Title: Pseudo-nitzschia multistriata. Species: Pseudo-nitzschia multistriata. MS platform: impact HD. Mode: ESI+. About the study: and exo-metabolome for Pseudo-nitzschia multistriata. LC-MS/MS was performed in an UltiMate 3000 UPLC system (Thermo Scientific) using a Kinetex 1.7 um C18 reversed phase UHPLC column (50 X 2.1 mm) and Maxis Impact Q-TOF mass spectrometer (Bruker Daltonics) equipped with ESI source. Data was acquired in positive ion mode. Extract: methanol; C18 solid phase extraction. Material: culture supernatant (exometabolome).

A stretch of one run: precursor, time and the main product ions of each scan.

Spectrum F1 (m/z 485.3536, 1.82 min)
102.051 (100)
123.080 (20)
168.109 (8)
184.143 (21)
244.103 (6)
280.119 (8)
283.139 (6)
302.182 (45)
307.100 (11)
485.353 (99)

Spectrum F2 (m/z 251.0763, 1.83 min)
95.007 (8)
167.887 (7)
179.023 (54)
183.029 (14)
192.032 (19)
203.914 (14)
210.045 (100)
220.053 (87)
234.047 (7)
251.076 (90)

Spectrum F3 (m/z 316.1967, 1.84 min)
81.024 (14)
84.036 (10)
95.044 (4)
102.050 (100)
103.053 (5)
115.000 (10)
123.080 (35)
128.070 (10)
198.122 (4)
316.197 (17)

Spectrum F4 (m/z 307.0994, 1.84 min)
104.992 (4)
111.040 (4)
121.062 (3)
123.079 (7)
126.055 (6)
127.001 (5)
134.061 (4)
158.048 (19)
305.140 (100)
307.099 (26)

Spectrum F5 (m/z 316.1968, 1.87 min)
81.024 (11)
84.036 (9)
100.033 (3)
102.050 (100)
103.054 (4)
115.000 (10)
123.079 (37)
128.070 (7)
198.123 (5)
316.198 (15)

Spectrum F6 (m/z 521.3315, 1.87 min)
102.050 (30)
103.054 (2)
123.080 (4)
128.071 (2)
184.141 (5)
302.180 (14)
303.185 (2)
485.353 (100)
486.357 (31)
487.359 (5)

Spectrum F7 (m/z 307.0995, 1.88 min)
98.018 (5)
109.059 (4)
123.082 (5)
128.033 (7)
131.050 (4)
147.049 (5)
158.051 (25)
165.062 (6)
305.141 (100)
307.100 (15)

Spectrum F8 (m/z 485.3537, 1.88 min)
102.050 (100)
103.053 (5)
123.079 (9)
124.083 (4)
128.071 (8)
184.145 (7)
302.182 (26)
303.187 (7)
307.099 (8)
485.355 (83)

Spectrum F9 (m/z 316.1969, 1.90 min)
81.024 (10)
84.036 (7)
95.042 (4)
100.034 (4)
102.050 (100)
103.053 (4)
115.000 (10)
123.080 (34)
128.070 (7)
316.197 (13)

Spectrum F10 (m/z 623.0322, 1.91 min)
393.960 (16)
413.967 (8)
415.965 (9)
455.980 (16)
475.987 (17)
477.984 (29)
540.003 (76)
541.005 (10)
558.014 (25)
623.032 (100)

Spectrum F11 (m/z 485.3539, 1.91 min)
93.027 (5)
102.050 (100)
123.079 (18)
128.071 (6)
184.142 (15)
302.179 (36)
303.182 (7)
307.099 (8)
424.299 (6)
485.352 (94)

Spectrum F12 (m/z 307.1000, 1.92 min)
98.017 (4)
107.044 (4)
124.075 (3)
128.033 (5)
158.050 (36)
159.051 (5)
163.082 (3)
227.084 (3)
305.142 (100)
307.098 (20)

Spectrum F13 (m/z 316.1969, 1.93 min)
81.024 (12)
84.036 (9)
95.042 (5)
102.050 (100)
103.054 (8)
114.999 (13)
123.079 (36)
124.083 (5)
128.070 (11)
316.196 (18)

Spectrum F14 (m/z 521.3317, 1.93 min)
102.050 (31)
123.079 (3)
128.071 (2)
184.142 (5)
302.180 (15)
303.183 (2)
424.296 (1)
485.353 (100)
486.357 (33)
487.357 (4)

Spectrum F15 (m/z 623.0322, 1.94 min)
393.960 (17)
413.968 (12)
415.963 (10)
455.981 (16)
475.988 (19)
477.984 (31)
540.003 (82)
541.004 (10)
558.016 (30)
623.032 (100)

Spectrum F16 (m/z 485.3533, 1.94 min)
102.050 (100)
103.055 (5)
123.079 (14)
128.072 (11)
184.142 (20)
302.179 (42)
303.186 (8)
307.100 (8)
424.297 (4)
485.353 (97)

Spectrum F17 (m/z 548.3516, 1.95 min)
102.050 (22)
123.079 (4)
128.071 (2)
184.142 (3)
302.181 (12)
303.183 (2)
307.099 (3)
485.354 (100)
486.357 (29)
487.361 (6)

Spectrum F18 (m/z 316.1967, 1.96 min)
81.024 (13)
84.036 (9)
95.043 (3)
102.050 (100)
103.054 (6)
115.000 (14)
123.079 (36)
124.083 (3)
128.070 (9)
316.197 (19)

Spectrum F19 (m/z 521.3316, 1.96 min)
102.050 (33)
123.080 (4)
128.071 (2)
184.141 (4)
302.180 (14)
303.183 (2)
424.296 (2)
485.353 (100)
486.356 (30)
487.361 (4)

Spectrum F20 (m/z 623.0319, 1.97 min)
393.960 (16)
413.969 (11)
415.963 (11)
455.982 (14)
475.986 (16)
477.982 (34)
540.002 (84)
541.005 (9)
558.015 (25)
623.032 (100)

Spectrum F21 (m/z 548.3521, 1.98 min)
102.049 (32)
123.081 (4)
184.141 (5)
267.098 (3)
302.179 (15)
303.183 (3)
307.100 (3)
485.353 (100)
486.356 (30)
487.360 (4)

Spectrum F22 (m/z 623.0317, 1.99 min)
393.962 (21)
413.968 (14)
415.963 (13)
455.981 (17)
475.988 (22)
477.984 (37)
540.003 (93)
541.006 (10)
558.015 (29)
623.032 (100)

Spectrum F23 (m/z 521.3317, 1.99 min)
102.050 (31)
123.079 (4)
128.071 (3)
184.141 (5)
302.180 (16)
303.183 (2)
307.097 (2)
485.354 (100)
486.357 (32)
487.362 (4)

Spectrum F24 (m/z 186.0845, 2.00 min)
81.024 (7)
82.019 (15)
86.015 (5)
95.008 (5)
100.033 (7)
109.025 (6)
126.055 (6)
138.983 (5)
181.000 (6)
186.085 (100)

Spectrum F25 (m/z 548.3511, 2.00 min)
102.050 (22)
123.080 (2)
128.070 (3)
184.141 (6)
302.180 (13)
303.184 (2)
307.098 (5)
485.353 (100)
486.357 (29)
487.360 (4)

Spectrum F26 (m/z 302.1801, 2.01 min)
79.009 (12)
91.010 (19)
93.026 (15)
102.051 (37)
107.044 (23)
109.023 (13)
119.011 (100)
120.014 (17)
121.028 (17)
123.080 (15)

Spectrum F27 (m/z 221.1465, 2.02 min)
81.024 (38)
84.036 (12)
85.020 (9)
95.043 (11)
102.050 (100)
121.063 (5)
123.079 (80)
124.085 (6)
128.071 (5)
140.109 (10)

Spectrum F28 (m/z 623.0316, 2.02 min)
331.939 (10)
393.961 (16)
413.969 (11)
415.964 (12)
455.980 (16)
475.987 (17)
477.983 (33)
540.003 (79)
558.014 (28)
623.032 (100)

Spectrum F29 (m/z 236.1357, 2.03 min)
79.007 (10)
81.024 (17)
102.050 (100)
105.029 (9)
107.044 (32)
114.015 (10)
123.041 (11)
123.080 (44)
124.075 (31)
170.088 (23)

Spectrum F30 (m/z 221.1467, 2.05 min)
81.024 (41)
84.035 (23)
95.043 (13)
100.982 (5)
102.050 (95)
103.053 (6)
123.079 (100)
124.083 (9)
128.070 (9)
140.108 (13)

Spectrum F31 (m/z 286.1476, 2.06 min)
84.984 (33)
86.016 (27)
93.026 (43)
100.034 (47)
102.050 (100)
119.011 (64)
121.028 (45)
123.080 (31)
168.107 (82)
202.154 (26)

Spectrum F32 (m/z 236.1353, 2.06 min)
79.008 (24)
81.024 (16)
84.036 (18)
95.042 (21)
102.050 (100)
107.045 (23)
123.079 (44)
124.075 (26)
128.072 (14)
170.087 (26)

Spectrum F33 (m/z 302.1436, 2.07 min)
89.015 (11)
91.010 (20)
93.027 (15)
102.051 (30)
107.046 (22)
119.011 (100)
121.026 (16)
123.041 (27)
123.080 (16)
124.075 (12)

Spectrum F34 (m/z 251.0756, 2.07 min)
102.050 (6)
179.022 (52)
180.029 (7)
183.031 (11)
192.032 (13)
210.045 (100)
211.048 (8)
220.054 (69)
221.055 (6)
251.076 (61)

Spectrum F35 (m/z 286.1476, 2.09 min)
86.015 (42)
93.027 (45)
100.034 (53)
102.050 (100)
111.003 (25)
119.012 (48)
121.027 (45)
123.080 (26)
168.107 (98)
202.155 (24)

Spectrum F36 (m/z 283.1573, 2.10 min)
93.026 (17)
100.034 (14)
110.031 (59)
111.004 (14)
119.012 (28)
121.027 (23)
123.042 (100)
124.049 (51)
144.014 (15)
168.109 (22)

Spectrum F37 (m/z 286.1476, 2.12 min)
81.024 (17)
86.015 (37)
91.010 (22)
93.027 (22)
100.034 (70)
102.050 (16)
119.012 (39)
121.027 (25)
123.079 (33)
168.108 (100)

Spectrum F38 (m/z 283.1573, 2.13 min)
93.027 (19)
110.032 (58)
111.005 (11)
119.011 (29)
121.028 (23)
123.042 (100)
124.050 (56)
137.047 (12)
144.014 (12)
253.091 (11)

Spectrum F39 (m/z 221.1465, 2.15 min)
79.008 (6)
81.024 (42)
84.036 (21)
85.019 (4)
95.043 (13)
102.050 (100)
123.079 (98)
124.083 (9)
128.071 (10)
140.108 (16)

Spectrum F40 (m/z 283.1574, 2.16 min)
89.016 (17)
93.028 (16)
110.031 (52)
111.004 (13)
119.012 (33)
121.027 (22)
123.042 (100)
124.050 (48)
137.048 (13)
144.014 (17)

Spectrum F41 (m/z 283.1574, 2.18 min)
89.016 (15)
93.026 (17)
110.031 (41)
111.004 (11)
119.011 (36)
121.028 (18)
123.042 (100)
124.050 (46)
137.048 (12)
144.014 (12)

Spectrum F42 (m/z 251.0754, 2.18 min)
165.017 (4)
179.022 (47)
180.027 (6)
183.031 (12)
192.032 (17)
210.045 (100)
211.048 (9)
220.054 (62)
221.057 (6)
251.075 (63)

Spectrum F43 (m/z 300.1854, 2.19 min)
79.008 (28)
89.016 (27)
91.011 (31)
102.050 (18)
107.045 (41)
119.012 (100)
123.042 (26)
124.075 (27)
168.109 (19)
170.088 (25)

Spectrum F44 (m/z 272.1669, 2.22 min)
81.024 (39)
84.035 (14)
95.043 (21)
115.000 (42)
123.043 (15)
123.080 (100)
140.108 (13)
172.141 (15)
270.148 (11)
272.167 (81)

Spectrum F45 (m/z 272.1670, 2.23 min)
81.024 (50)
84.036 (17)
86.999 (7)
95.042 (15)
115.000 (50)
123.079 (100)
140.109 (21)
172.139 (14)
270.151 (10)
272.167 (93)

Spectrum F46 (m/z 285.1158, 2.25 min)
68.985 (18)
84.984 (21)
91.010 (26)
93.027 (51)
102.050 (18)
111.005 (26)
119.011 (100)
121.027 (54)
123.042 (28)
129.018 (23)

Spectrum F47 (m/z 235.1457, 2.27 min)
81.024 (21)
84.035 (9)
86.015 (13)
95.043 (11)
100.034 (10)
102.050 (100)
107.045 (7)
123.079 (48)
128.070 (9)
168.108 (32)

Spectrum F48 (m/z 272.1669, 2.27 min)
81.024 (70)
102.049 (25)
115.001 (52)
119.048 (27)
123.041 (27)
123.079 (100)
160.065 (33)
184.027 (25)
270.151 (46)
272.168 (63)

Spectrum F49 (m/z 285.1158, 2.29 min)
68.984 (13)
83.004 (21)
84.983 (22)
91.011 (25)
93.026 (49)
111.005 (20)
119.011 (100)
121.027 (46)
123.042 (13)
129.018 (21)

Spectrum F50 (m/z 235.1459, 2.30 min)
79.008 (7)
81.024 (17)
84.035 (10)
86.016 (16)
95.042 (7)
100.034 (12)
102.050 (100)
123.080 (49)
128.070 (11)
168.109 (25)

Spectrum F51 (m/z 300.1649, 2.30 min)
81.024 (28)
102.050 (88)
115.000 (26)
119.011 (100)
123.079 (71)
145.016 (28)
159.034 (34)
168.108 (58)
202.082 (56)
216.099 (44)

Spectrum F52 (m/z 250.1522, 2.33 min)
81.024 (20)
84.035 (11)
100.034 (27)
102.050 (100)
116.032 (23)
123.079 (70)
128.070 (12)
180.110 (9)
198.123 (85)
199.127 (10)

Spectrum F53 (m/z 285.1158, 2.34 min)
68.985 (13)
83.004 (18)
84.984 (19)
91.011 (21)
93.026 (40)
102.050 (14)
111.005 (16)
119.011 (100)
121.027 (49)
129.018 (19)

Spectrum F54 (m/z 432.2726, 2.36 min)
89.016 (80)
90.020 (4)
122.033 (9)
132.009 (10)
133.050 (100)
134.054 (7)
165.046 (5)
177.083 (31)
221.115 (4)
415.246 (9)

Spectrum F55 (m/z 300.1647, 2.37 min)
81.024 (8)
86.015 (22)
91.011 (13)
100.034 (30)
102.050 (10)
112.037 (6)
119.011 (100)
120.015 (9)
123.080 (20)
168.108 (47)

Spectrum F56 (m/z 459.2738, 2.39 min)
86.999 (10)
89.016 (100)
102.050 (17)
122.034 (30)
133.050 (84)
139.041 (9)
157.054 (14)
177.083 (17)
249.113 (6)
457.153 (8)

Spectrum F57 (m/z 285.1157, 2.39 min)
68.985 (23)
83.004 (26)
84.983 (36)
91.010 (30)
93.027 (70)
111.005 (31)
119.011 (100)
121.027 (74)
129.018 (33)
147.032 (14)

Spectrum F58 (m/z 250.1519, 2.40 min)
81.024 (24)
84.037 (16)
95.042 (18)
100.034 (22)
102.051 (100)
116.031 (18)
123.079 (68)
124.075 (23)
128.071 (13)
198.122 (62)

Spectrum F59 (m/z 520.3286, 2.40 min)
87.000 (6)
89.016 (62)
102.050 (6)
133.050 (100)
134.054 (8)
157.053 (7)
177.083 (39)
221.116 (7)
485.353 (10)
503.301 (9)

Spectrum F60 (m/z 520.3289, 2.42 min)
87.000 (6)
89.016 (70)
102.050 (6)
133.050 (100)
134.053 (7)
139.041 (7)
157.054 (12)
177.083 (33)
485.354 (9)
503.301 (11)

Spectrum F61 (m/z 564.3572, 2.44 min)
86.999 (6)
89.016 (65)
122.033 (5)
133.050 (100)
134.054 (8)
157.054 (9)
177.083 (33)
221.115 (7)
279.074 (6)
547.330 (12)

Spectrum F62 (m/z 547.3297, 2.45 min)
87.000 (20)
89.016 (100)
102.998 (25)
119.011 (9)
122.034 (18)
133.050 (98)
134.053 (9)
139.040 (9)
157.054 (16)
177.083 (30)

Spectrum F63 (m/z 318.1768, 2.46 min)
106.025 (8)
118.048 (14)
119.011 (17)
123.080 (10)
124.075 (100)
125.078 (10)
142.088 (22)
145.015 (8)
242.117 (10)
318.180 (7)

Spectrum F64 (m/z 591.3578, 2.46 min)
87.000 (11)
89.016 (67)
102.998 (35)
119.011 (8)
133.050 (100)
147.031 (9)
157.054 (10)
177.084 (29)
307.099 (54)
308.104 (8)

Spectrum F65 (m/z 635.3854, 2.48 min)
86.999 (12)
89.016 (69)
102.998 (37)
122.034 (7)
131.035 (8)
133.050 (100)
134.054 (8)
147.032 (11)
175.067 (7)
177.083 (36)

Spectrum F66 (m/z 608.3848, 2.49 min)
89.015 (62)
122.034 (34)
123.041 (23)
133.050 (100)
177.083 (33)
182.052 (18)
307.100 (42)
323.095 (34)
325.146 (17)
591.360 (16)

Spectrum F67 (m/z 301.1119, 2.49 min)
91.010 (10)
93.026 (7)
102.050 (15)
109.025 (12)
115.037 (7)
119.011 (100)
120.015 (10)
123.042 (7)
123.079 (12)
254.123 (8)

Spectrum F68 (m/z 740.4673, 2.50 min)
86.999 (7)
89.016 (49)
131.034 (7)
133.050 (100)
175.067 (7)
177.083 (47)
221.114 (9)
723.442 (18)
724.443 (7)
740.467 (17)

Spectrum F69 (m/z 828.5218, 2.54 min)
87.000 (8)
89.016 (46)
131.035 (7)
133.050 (100)
134.054 (8)
175.068 (8)
177.083 (47)
221.114 (10)
811.496 (15)
828.521 (24)

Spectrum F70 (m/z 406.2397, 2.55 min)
72.980 (19)
80.009 (17)
89.016 (89)
102.026 (19)
123.079 (22)
133.050 (100)
149.026 (54)
177.083 (20)
206.092 (94)
404.234 (20)

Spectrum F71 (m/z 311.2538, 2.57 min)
81.024 (14)
84.036 (30)
109.061 (12)
123.042 (9)
123.079 (37)
154.090 (100)
171.120 (42)
213.172 (24)
309.152 (12)
311.254 (12)

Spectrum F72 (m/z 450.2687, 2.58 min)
89.015 (70)
106.025 (42)
122.034 (72)
132.009 (100)
133.050 (82)
207.067 (50)
237.113 (43)
249.114 (49)
447.224 (41)
448.221 (58)

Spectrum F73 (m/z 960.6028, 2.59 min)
86.998 (10)
89.015 (49)
133.050 (100)
134.054 (8)
175.068 (13)
177.084 (57)
221.113 (18)
309.176 (8)
943.584 (17)
960.605 (31)

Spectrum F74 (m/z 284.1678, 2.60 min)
79.008 (15)
81.024 (87)
83.999 (28)
91.011 (18)
95.043 (37)
102.014 (12)
119.011 (100)
123.042 (13)
130.014 (28)
148.027 (25)

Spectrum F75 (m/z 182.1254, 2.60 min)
81.024 (7)
83.028 (7)
98.942 (100)
100.034 (27)
105.030 (9)
108.040 (8)
116.956 (10)
123.043 (23)
150.094 (15)
182.126 (30)

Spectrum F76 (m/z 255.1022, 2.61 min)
99.997 (39)
105.030 (31)
107.045 (34)
119.011 (64)
119.047 (35)
123.043 (63)
126.001 (30)
133.065 (34)
137.061 (100)
179.078 (36)

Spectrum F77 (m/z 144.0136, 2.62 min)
70.947 (6)
80.003 (5)
85.973 (4)
98.984 (5)
111.982 (38)
112.990 (100)
113.993 (7)
126.001 (24)
128.025 (4)
144.014 (33)

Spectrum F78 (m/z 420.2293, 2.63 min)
81.024 (5)
119.011 (45)
123.080 (25)
163.044 (100)
164.048 (10)
180.073 (5)
220.110 (97)
221.113 (13)
246.128 (5)
420.230 (16)

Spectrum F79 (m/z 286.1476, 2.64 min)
81.024 (43)
86.016 (28)
95.043 (30)
105.029 (17)
107.045 (19)
119.011 (24)
123.043 (19)
123.079 (100)
142.089 (40)
152.074 (42)

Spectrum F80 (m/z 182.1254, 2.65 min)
79.008 (8)
82.021 (6)
83.028 (16)
95.043 (6)
98.942 (100)
100.034 (54)
105.030 (5)
116.956 (6)
123.043 (14)
182.126 (45)

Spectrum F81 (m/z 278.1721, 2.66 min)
91.011 (56)
105.029 (61)
117.032 (68)
155.054 (40)
179.057 (35)
191.059 (100)
205.076 (62)
218.085 (74)
233.111 (89)
278.174 (39)

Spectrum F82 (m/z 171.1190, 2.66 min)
71.996 (100)
79.008 (11)
81.025 (10)
83.039 (26)
89.028 (26)
91.011 (19)
105.029 (11)
123.042 (14)
129.033 (11)
171.120 (18)

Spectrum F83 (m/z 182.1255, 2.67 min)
79.007 (11)
91.009 (9)
95.043 (9)
98.942 (100)
100.034 (25)
105.029 (11)
116.955 (11)
121.064 (10)
123.043 (47)
182.127 (14)

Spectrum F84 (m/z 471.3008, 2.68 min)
102.050 (100)
122.034 (12)
123.042 (16)
123.080 (30)
128.071 (11)
150.033 (13)
179.077 (16)
236.103 (13)
388.202 (11)
471.301 (33)

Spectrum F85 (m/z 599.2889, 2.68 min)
102.050 (66)
122.034 (56)
123.040 (9)
123.080 (19)
184.141 (7)
257.110 (7)
278.172 (14)
300.165 (8)
597.266 (8)
599.289 (100)

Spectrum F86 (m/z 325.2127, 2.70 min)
84.036 (21)
86.052 (41)
91.011 (100)
109.024 (15)
121.063 (13)
123.043 (25)
137.061 (15)
159.085 (16)
233.143 (89)
234.146 (13)

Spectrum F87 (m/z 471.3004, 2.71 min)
102.050 (100)
122.034 (14)
123.042 (24)
123.080 (31)
128.070 (10)
150.034 (15)
179.077 (19)
236.105 (18)
388.201 (20)
471.301 (40)

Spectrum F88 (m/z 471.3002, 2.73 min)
102.050 (100)
122.034 (28)
123.042 (62)
123.080 (35)
150.033 (58)
165.047 (21)
179.077 (70)
236.105 (54)
388.201 (63)
471.301 (46)

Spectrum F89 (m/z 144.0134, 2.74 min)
85.974 (2)
98.985 (2)
111.982 (39)
112.990 (100)
113.995 (7)
114.986 (5)
115.015 (4)
126.000 (21)
128.026 (4)
144.014 (30)

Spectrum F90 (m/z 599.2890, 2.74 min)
122.034 (44)
123.040 (7)
204.087 (6)
215.103 (9)
249.114 (5)
278.172 (13)
280.094 (12)
446.191 (8)
597.274 (7)
599.289 (100)

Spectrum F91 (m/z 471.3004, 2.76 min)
81.024 (5)
84.035 (6)
102.050 (100)
103.053 (5)
123.042 (6)
123.079 (30)
128.071 (10)
184.142 (8)
371.207 (7)
471.301 (46)

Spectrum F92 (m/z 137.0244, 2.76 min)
64.988 (9)
76.992 (25)
91.011 (100)
92.015 (10)
93.026 (9)
95.006 (33)
105.004 (44)
106.006 (5)
118.027 (11)
119.019 (10)

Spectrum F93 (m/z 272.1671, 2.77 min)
81.024 (15)
87.000 (12)
95.043 (12)
99.997 (25)
109.061 (13)
115.000 (100)
119.047 (11)
123.043 (17)
123.079 (20)
137.023 (11)

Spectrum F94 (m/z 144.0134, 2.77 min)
70.947 (3)
80.004 (5)
98.985 (3)
105.030 (4)
111.982 (42)
112.990 (100)
113.991 (6)
114.987 (3)
126.000 (31)
144.013 (28)

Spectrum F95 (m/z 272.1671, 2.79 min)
81.024 (11)
87.000 (9)
95.043 (5)
99.998 (25)
109.061 (3)
115.000 (100)
116.004 (5)
121.063 (5)
123.042 (3)
123.080 (16)

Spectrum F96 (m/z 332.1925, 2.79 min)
95.042 (7)
107.045 (7)
118.048 (20)
123.043 (9)
123.079 (10)
124.075 (100)
125.078 (8)
142.087 (7)
151.044 (7)
256.136 (6)

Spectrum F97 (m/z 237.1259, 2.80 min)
105.029 (38)
107.045 (35)
119.047 (44)
121.064 (46)
123.043 (82)
133.066 (32)
163.080 (35)
192.054 (34)
193.063 (35)
194.071 (100)

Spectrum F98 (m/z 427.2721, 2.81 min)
81.024 (15)
102.050 (10)
123.079 (76)
124.082 (9)
140.109 (38)
142.089 (11)
258.150 (47)
380.269 (47)
381.273 (13)
427.273 (100)

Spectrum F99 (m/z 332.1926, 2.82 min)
107.045 (4)
115.001 (3)
118.048 (18)
123.043 (4)
123.079 (11)
124.075 (100)
125.078 (8)
144.068 (3)
256.135 (6)
332.193 (5)

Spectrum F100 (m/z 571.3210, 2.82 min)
122.033 (13)
123.079 (48)
184.142 (12)
202.082 (83)
324.203 (37)
371.206 (100)
372.210 (19)
470.247 (21)
569.329 (14)
571.325 (44)
